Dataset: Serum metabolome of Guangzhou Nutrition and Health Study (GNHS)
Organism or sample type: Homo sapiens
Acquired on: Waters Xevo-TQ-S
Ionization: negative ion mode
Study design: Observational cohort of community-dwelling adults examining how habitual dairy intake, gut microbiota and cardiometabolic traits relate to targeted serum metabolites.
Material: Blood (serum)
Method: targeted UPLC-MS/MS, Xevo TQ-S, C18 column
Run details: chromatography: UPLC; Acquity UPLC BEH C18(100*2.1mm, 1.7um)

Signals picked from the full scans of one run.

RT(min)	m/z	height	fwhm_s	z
4.81	222.000	2.1e4	1	-
4.89	286.900	1.1e4	3	-
4.92	286.000	2.3e4	2	-
4.97	286.000	3.0e4	2	-
5.00	292.000	2.8e3	1	-
5.07	286.000	1.8e4	2	-
5.07	245.900	3.9e3	2	-
5.25	286.900	4.5e2	4	-
